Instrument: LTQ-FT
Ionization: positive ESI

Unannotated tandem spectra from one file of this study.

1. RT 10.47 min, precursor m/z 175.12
mass/charge  Intensity
59.87  180
69.95  27
111.95  76
114.08  31
114.98  29
115.98  407
129.99  357
133.10  22
139.99  46
157.02  831
158.04  999

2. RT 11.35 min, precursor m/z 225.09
mass/charge  Intensity
73.89  22
101.90  905
123.90  999

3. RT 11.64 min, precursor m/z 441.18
mass/charge  Intensity
184.11  118
240.17  651
258.16  584
272.28  59
287.16  999
423.17  84

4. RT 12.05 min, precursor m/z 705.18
mass/charge  Intensity
363.10  50
381.19  85
525.21  217
533.44  32
543.21  999

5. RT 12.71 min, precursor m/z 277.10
mass/charge  Intensity
101.88  32
129.92  134
147.99  999
214.07  39
235.24  25
259.07  81
260.11  89

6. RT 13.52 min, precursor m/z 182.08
mass/charge  Intensity
135.99  180
164.97  999

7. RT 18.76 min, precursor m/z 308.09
mass/charge  Intensity
145.99  24
162.05  83
163.07  85
164.01  250
179.00  352
180.03  409
180.95  999
232.98  38
234.00  100
235.02  219
291.14  43
292.06  101
293.17  22

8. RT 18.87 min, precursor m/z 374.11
mass/charge  Intensity
136.01  46
164.95  105
182.07  999
226.22  29
250.03  58
355.48  43
356.24  48
357.31  50
364.74  30

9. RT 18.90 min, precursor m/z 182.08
mass/charge  Intensity
136.01  188
164.94  999

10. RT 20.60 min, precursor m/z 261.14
mass/charge  Intensity
86.04  107
130.10  33
147.93  999
215.20  69
226.08  22
243.04  290

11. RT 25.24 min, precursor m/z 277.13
mass/charge  Intensity
111.97  41
115.20  43
115.94  105
144.96  294
158.03  48
175.10  98
183.14  55
217.09  170
218.10  189
226.15  672
235.20  54
243.03  999
259.11  330
260.17  421

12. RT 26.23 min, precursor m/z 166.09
mass/charge  Intensity
120.03  999
148.89  84

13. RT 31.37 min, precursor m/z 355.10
mass/charge  Intensity
144.89  25
162.98  999

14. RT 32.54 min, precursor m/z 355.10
mass/charge  Intensity
144.95  31
162.95  999

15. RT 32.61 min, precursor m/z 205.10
mass/charge  Intensity
188.00  999

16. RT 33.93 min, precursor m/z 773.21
mass/charge  Intensity
303.13  268
449.18  86
465.07  999
611.05  500
626.95  687
680.49  26

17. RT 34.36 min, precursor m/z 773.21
mass/charge  Intensity
303.06  241
449.21  73
465.08  999
610.49  36
611.10  433
626.99  602

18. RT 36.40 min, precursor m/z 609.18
mass/charge  Intensity
286.15  39
301.10  999
302.18  193
463.10  264
464.15  63

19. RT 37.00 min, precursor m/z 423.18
mass/charge  Intensity
293.11  999
381.46  27
405.24  246

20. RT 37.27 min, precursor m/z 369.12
mass/charge  Intensity
144.95  57
177.06  999

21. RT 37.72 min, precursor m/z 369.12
mass/charge  Intensity
144.92  45
176.98  999

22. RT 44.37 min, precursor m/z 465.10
mass/charge  Intensity
303.09  999

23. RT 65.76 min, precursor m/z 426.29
mass/charge  Intensity
139.06  186
200.22  423
207.47  547
338.19  574
408.28  999
426.26  264

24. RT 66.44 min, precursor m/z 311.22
mass/charge  Intensity
146.00  33
169.10  58
182.20  29
185.04  36
196.98  24
207.14  28
237.01  66
243.04  22
244.56  56
247.06  33
270.14  52
275.20  100
280.14  39
293.20  999

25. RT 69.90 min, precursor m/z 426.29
mass/charge  Intensity
120.81  397
171.30  142
223.05  147
232.96  184
246.84  213
255.49  211
256.75  132
270.08  159
297.04  335
351.10  159
384.80  269
390.99  256
408.27  999
409.33  362

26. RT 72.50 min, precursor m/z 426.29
mass/charge  Intensity
159.16  101
170.91  184
192.93  98
243.31  92
281.48  381
283.55  255
359.51  375
366.02  93
367.07  145
387.95  353
395.22  170
404.56  379
408.27  999
409.56  205

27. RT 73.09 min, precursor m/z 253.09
mass/charge  Intensity
129.03  10
150.97  110
152.00  21
225.14  12
226.14  8
238.07  18
239.15  11
253.08  999

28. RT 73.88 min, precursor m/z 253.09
mass/charge  Intensity
105.06  84
107.01  111
129.23  47
148.06  42
151.05  999
152.08  63
182.37  55
199.29  60
207.27  54
225.19  104
235.36  170
238.12  400
239.28  62
253.08  595

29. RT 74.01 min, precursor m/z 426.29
mass/charge  Intensity
173.14  293
187.11  141
203.26  185
229.13  126
322.14  174
329.93  193
339.06  182
347.34  133
351.27  242
363.55  393
380.40  306
384.85  141
390.49  435
408.28  999

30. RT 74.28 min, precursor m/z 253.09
mass/charge  Intensity
64.44  100
94.91  64
129.11  97
149.26  81
150.98  999
152.08  114
167.10  79
181.84  58
190.88  72
197.04  114
225.23  263
235.27  314
238.05  163
253.09  720

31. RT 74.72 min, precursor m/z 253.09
mass/charge  Intensity
120.92  10
128.49  12
150.90  133
151.97  33
197.13  11
206.07  37
208.04  14
218.08  29
225.12  13
226.08  12
235.33  21
236.09  56
237.99  12
253.08  999

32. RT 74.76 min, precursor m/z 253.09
mass/charge  Intensity
128.98  11
135.06  9
151.07  91
152.05  18
194.09  10
205.53  11
206.15  39
218.08  24
225.16  27
226.07  14
235.88  135
238.01  22
239.00  18
253.09  999

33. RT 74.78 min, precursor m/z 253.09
mass/charge  Intensity
129.01  9
150.99  106
151.89  15
197.15  11
206.07  51
207.99  13
218.20  15
225.15  21
226.10  10
235.09  24
236.16  64
238.14  35
238.97  13
253.08  999

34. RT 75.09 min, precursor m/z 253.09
mass/charge  Intensity
128.21  24
129.08  27
150.97  999
152.14  64
161.21  22
167.22  43
185.02  96
191.13  31
211.18  87
217.29  84
225.04  130
235.21  278
238.15  342
253.09  702

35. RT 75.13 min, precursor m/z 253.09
mass/charge  Intensity
151.07  92
152.10  24
197.02  10
198.05  12
206.08  20
217.28  9
218.25  9
225.18  10
226.04  8
235.31  37
236.17  48
238.18  12
239.15  12
253.09  999

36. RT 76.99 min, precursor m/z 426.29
mass/charge  Intensity
134.88  94
167.16  91
272.07  88
275.32  80
328.72  73
337.44  92
339.30  88
340.38  92
363.20  79
397.91  87
407.27  179
408.27  999
409.37  328
417.17  366

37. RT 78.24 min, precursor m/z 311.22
mass/charge  Intensity
151.08  34
209.23  66
239.06  75
253.17  46
257.24  24
265.02  86
267.43  27
270.15  21
275.19  208
283.32  20
293.21  999

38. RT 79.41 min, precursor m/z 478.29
mass/charge  Intensity
337.30  999
460.27  63

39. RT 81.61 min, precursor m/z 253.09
mass/charge  Intensity
121.07  108
151.04  981
183.23  276
195.03  135
211.02  117
211.91  93
217.17  149
221.32  98
225.19  156
235.15  678
237.13  133
238.07  312
239.19  120
253.09  999

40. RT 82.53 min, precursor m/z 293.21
mass/charge  Intensity
257.19  51
275.21  999

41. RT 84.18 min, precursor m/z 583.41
mass/charge  Intensity
209.17  32
221.18  81
287.18  26
359.42  28
364.41  24
377.25  49
385.31  36
399.44  51
425.48  100
430.40  25
477.43  45
491.38  999
547.41  27
565.50  163

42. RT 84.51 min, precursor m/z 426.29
mass/charge  Intensity
139.48  170
169.79  85
173.07  90
310.88  230
364.18  82
367.31  250
370.22  215
380.58  82
381.21  130
382.85  101
390.29  214
408.27  999
409.25  346
426.29  165

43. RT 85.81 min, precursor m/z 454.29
mass/charge  Intensity
313.27  418
393.26  47
436.15  999

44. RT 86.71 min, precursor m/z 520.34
mass/charge  Intensity
184.00  806
502.43  999

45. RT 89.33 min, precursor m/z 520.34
mass/charge  Intensity
184.01  148
502.42  999

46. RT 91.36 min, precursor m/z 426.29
mass/charge  Intensity
187.31  124
281.17  98
285.36  86
295.03  99
301.44  193
357.10  148
367.21  84
369.86  77
390.60  164
397.08  103
407.47  403
408.29  999
409.39  319
426.42  106

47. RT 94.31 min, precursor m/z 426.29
mass/charge  Intensity
185.20  131
291.26  125
314.27  190
336.46  122
339.30  277
340.40  144
369.28  345
375.33  116
377.42  158
390.33  99
391.09  123
407.52  369
408.27  999
416.36  136

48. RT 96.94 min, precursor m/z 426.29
mass/charge  Intensity
281.05  268
290.08  120
314.05  87
328.20  184
339.37  112
365.36  279
366.29  308
368.79  146
381.24  92
390.82  341
406.95  97
408.27  999
409.25  235
426.11  90
